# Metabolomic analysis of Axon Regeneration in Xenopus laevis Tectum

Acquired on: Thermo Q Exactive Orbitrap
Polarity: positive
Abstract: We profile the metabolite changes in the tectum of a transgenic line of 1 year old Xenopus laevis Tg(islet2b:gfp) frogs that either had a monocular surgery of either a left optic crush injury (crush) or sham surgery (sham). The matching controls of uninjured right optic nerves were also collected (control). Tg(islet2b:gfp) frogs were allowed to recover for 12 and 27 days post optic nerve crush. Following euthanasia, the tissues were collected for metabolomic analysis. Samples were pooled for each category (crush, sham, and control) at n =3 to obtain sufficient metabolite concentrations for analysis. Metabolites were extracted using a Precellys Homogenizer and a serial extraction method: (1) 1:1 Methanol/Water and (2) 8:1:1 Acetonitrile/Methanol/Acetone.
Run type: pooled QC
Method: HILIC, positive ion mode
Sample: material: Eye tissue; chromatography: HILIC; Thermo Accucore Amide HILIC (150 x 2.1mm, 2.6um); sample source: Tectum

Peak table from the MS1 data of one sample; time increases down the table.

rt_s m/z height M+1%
29 202.179 6.8e4 -
29 129.102 6.8e4 -
29 255.156 6.7e4 -
29 497.234 6.6e4 -
29 233.078 6.5e4 -
29 553.311 6.4e4 -
29 312.288 6.4e4 -
29 212.148 6.4e4 -
29 158.153 6.3e4 -
29 444.330 6.3e4 -
29 641.363 6.2e4 -
29 296.293 6.2e4 -
29 314.304 6.1e4 -
29 91.054 6.0e4 -
29 631.298 6.0e4 -
29 173.078 5.9e4 -
29 121.974 5.8e4 -
29 251.184 5.6e4 -
29 160.133 5.6e4 -
29 509.285 5.3e4 -
29 330.314 5.3e4 -
29 675.324 4.9e4 -
29 122.096 4.9e4 -
29 308.242 4.7e4 -
29 543.246 4.7e4 -
29 340.320 4.6e4 -
29 171.148 4.4e4 -
29 169.159 4.4e4 -
29 320.293 4.4e4 -
29 541.260 4.4e4 -
29 685.389 4.3e4 -
29 136.112 4.2e4 -
29 117.102 4.2e4 -
29 391.192 4.1e4 -
29 188.164 4.1e4 -
29 302.283 4.0e4 -
29 285.289 3.9e4 -
29 303.140 3.9e4 -
29 144.138 3.9e4 -
29 174.148 3.8e4 -
